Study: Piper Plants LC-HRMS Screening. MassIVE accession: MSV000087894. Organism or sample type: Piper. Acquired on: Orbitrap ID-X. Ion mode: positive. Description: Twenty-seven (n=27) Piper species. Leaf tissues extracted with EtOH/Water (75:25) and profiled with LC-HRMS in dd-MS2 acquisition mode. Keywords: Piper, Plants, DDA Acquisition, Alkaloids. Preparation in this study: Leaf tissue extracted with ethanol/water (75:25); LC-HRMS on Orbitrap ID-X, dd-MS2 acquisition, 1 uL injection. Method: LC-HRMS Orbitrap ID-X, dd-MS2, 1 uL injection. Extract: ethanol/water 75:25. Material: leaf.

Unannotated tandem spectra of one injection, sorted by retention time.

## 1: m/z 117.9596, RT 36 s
  m=58.0650;h=1000
  m=59.0728;h=623
  m=76.9328;h=74
  m=59.9301;h=36
  m=94.9434;h=34

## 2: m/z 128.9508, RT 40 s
  m=87.9933;h=1000
  m=106.0040;h=811
  m=101.0252;h=364
  m=69.9827;h=338
  m=83.0144;h=322
  m=86.9925;h=219
  m=105.0031;h=158
  m=68.9819;h=76
  m=100.0242;h=36
  m=82.0135;h=35
  m=59.9984;h=32
  m=119.0359;h=31
  m=124.0146;h=25

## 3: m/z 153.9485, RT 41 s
  m=88.9901;h=1000
  m=107.0007;h=880
  m=102.0217;h=488
  m=84.0112;h=419
  m=70.9795;h=369
  m=71.9400;h=324
  m=103.0252;h=275
  m=130.9818;h=228
  m=85.0145;h=226
  m=116.9661;h=199
  m=89.9935;h=184
  m=108.0043;h=183
  m=98.9555;h=105
  m=112.9711;h=73
  m=71.9830;h=71
  m=80.9449;h=56
  m=109.9585;h=55
  m=55.9343;h=53

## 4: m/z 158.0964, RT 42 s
  m=75.9352;h=1000
  m=93.9458;h=661
  m=158.0965;h=163
  m=116.9618;h=115
  m=70.9416;h=113
  m=88.9901;h=99
  m=107.0006;h=88
  m=111.9565;h=73
  m=134.9989;h=71
  m=88.9522;h=51
  m=102.0217;h=51
  m=111.9680;h=45
  m=84.0113;h=42
  m=116.9882;h=42
  m=54.9469;h=40
  m=84.9593;h=35
  m=78.9968;h=34
  m=74.9373;h=31

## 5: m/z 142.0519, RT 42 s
  m=72.9369;h=1000
  m=56.9421;h=389
  m=90.9475;h=360
  m=101.0252;h=230
  m=83.0145;h=201
  m=113.9636;h=154
  m=59.9985;h=140
  m=59.9301;h=137
  m=86.9925;h=137
  m=119.0188;h=136
  m=101.0082;h=114
  m=100.0242;h=112
  m=105.0031;h=109
  m=82.0136;h=95
  m=81.0445;h=80
  m=58.9977;h=78
  m=59.9403;h=64
  m=78.0090;h=59

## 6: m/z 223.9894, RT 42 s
  m=190.9885;h=1000
  m=162.9937;h=832
  m=153.0094;h=734
  m=134.9988;h=442
  m=218.9838;h=207
  m=190.9683;h=33
  m=181.0050;h=29
  m=105.0029;h=26
  m=114.9480;h=21
  m=69.0987;h=20

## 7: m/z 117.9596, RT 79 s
  m=58.0650;h=1000
  m=59.0728;h=625
  m=76.9328;h=59
  m=59.9301;h=26
  m=94.9434;h=25

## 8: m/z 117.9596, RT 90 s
  m=58.0649;h=1000
  m=59.0727;h=634
  m=76.9327;h=61
  m=59.9300;h=33
  m=94.9433;h=26

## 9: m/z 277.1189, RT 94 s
  m=126.0556;h=1000
  m=98.0605;h=340
  m=152.0716;h=314
  m=70.0654;h=52
  m=206.0543;h=51
  m=173.8715;h=36
  m=195.8773;h=32
  m=104.1077;h=27
  m=197.8930;h=27
  m=191.0304;h=23
  m=180.8886;h=23
  m=78.1000;h=22

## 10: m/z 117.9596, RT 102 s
  m=58.0654;h=1000
  m=59.0732;h=639
  m=76.9333;h=61
  m=59.9305;h=32
  m=94.9440;h=28

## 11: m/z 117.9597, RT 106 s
  m=58.0650;h=1000
  m=59.0728;h=637
  m=76.9328;h=62
  m=59.9301;h=35
  m=94.9433;h=27

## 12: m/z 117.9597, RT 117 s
  m=58.0650;h=1000
  m=59.0728;h=609
  m=76.9329;h=59
  m=59.9301;h=29
  m=94.9435;h=26

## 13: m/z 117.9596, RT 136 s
  m=58.0649;h=1000
  m=59.0728;h=626
  m=76.9328;h=57
  m=59.9300;h=27
  m=94.9433;h=23

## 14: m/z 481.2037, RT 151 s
  m=319.1512;h=1000
  m=277.1297;h=656
  m=302.1249;h=296
  m=259.1191;h=61
  m=284.1144;h=37
  m=319.1945;h=29
  m=301.1417;h=28
  m=319.1069;h=26
  m=233.1393;h=24
  m=278.0453;h=21

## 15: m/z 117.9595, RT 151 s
  m=58.0650;h=1000
  m=59.0728;h=648
  m=76.9328;h=52
  m=59.9301;h=27
  m=94.9433;h=25

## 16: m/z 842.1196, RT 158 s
  m=415.9842;h=1000
  m=391.9839;h=361
  m=427.9833;h=291
  m=518.0148;h=241
  m=441.9995;h=154
  m=373.9721;h=141
  m=428.9926;h=102
  m=401.9684;h=91
  m=374.9813;h=90
  m=770.3136;h=85
  m=469.9893;h=83
  m=770.4810;h=76
  m=645.0887;h=65
  m=233.9126;h=59
  m=196.1837;h=57
  m=170.8804;h=49
  m=111.1398;h=42

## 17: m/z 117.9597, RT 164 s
  m=58.0651;h=1000
  m=59.0729;h=635
  m=76.9329;h=51
  m=59.9301;h=24
  m=94.9435;h=22

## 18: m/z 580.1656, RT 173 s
  m=299.0919;h=1000
  m=284.0684;h=912
  m=327.0867;h=473
  m=267.0649;h=212
  m=311.0931;h=92
  m=310.1078;h=78
  m=271.0967;h=67
  m=256.0726;h=64
  m=281.0820;h=54
  m=312.0670;h=53
  m=173.0234;h=51
  m=397.4734;h=47
  m=250.0876;h=46
  m=238.0600;h=42
  m=148.0119;h=41
  m=349.9533;h=40
  m=116.9047;h=38
  m=112.8748;h=37

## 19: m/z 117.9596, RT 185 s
  m=58.0650;h=1000
  m=59.0728;h=640
  m=76.9328;h=49

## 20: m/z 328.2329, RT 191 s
  m=251.0703;h=1000
  m=283.0969;h=411
  m=223.0755;h=142
  m=233.0599;h=85
  m=205.0651;h=41
  m=268.0731;h=33

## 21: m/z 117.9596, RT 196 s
  m=58.0650;h=1000
  m=59.0728;h=625
  m=76.9328;h=34

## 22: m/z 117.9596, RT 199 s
  m=58.0653;h=1000
  m=59.0732;h=629
  m=76.9333;h=31

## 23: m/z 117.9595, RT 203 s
  m=58.0650;h=1000
  m=59.0728;h=654
  m=76.9328;h=34
  m=59.9301;h=20

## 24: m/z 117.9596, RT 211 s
  m=58.0650;h=1000
  m=59.0728;h=635
  m=76.9328;h=33

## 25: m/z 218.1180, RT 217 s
  m=218.1180;h=1000
  m=55.9343;h=399
  m=128.9506;h=296
  m=202.0862;h=239
  m=114.9713;h=153
  m=135.9455;h=91
  m=90.9473;h=84
  m=72.9369;h=77
  m=96.9609;h=74
  m=162.0549;h=71
  m=132.9821;h=69
  m=137.0587;h=58
  m=177.0778;h=58
  m=88.9682;h=52
  m=203.0946;h=51
  m=153.9570;h=46
  m=68.9333;h=41

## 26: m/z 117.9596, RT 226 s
  m=58.0649;h=1000
  m=59.0728;h=625
  m=76.9328;h=38

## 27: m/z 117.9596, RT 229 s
  m=58.0650;h=1000
  m=59.0728;h=613
  m=76.9328;h=36

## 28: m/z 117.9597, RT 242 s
  m=58.0650;h=1000
  m=59.0728;h=643
  m=76.9328;h=33

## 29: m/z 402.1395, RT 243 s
  m=147.0441;h=1000
  m=224.0686;h=218
  m=207.0648;h=153
  m=176.0469;h=105
  m=175.0395;h=96
  m=130.0414;h=88
  m=352.3753;h=57
  m=124.1384;h=56
  m=305.7465;h=55
  m=69.0336;h=54

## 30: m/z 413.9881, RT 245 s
  m=181.0497;h=1000
  m=152.0468;h=132
  m=134.0362;h=111
  m=252.9796;h=86
  m=171.0654;h=76
  m=238.9645;h=67
  m=225.9932;h=64
  m=151.0391;h=46
  m=106.0415;h=42
  m=269.9830;h=41
  m=222.9699;h=40
  m=318.9636;h=34
  m=273.0276;h=34
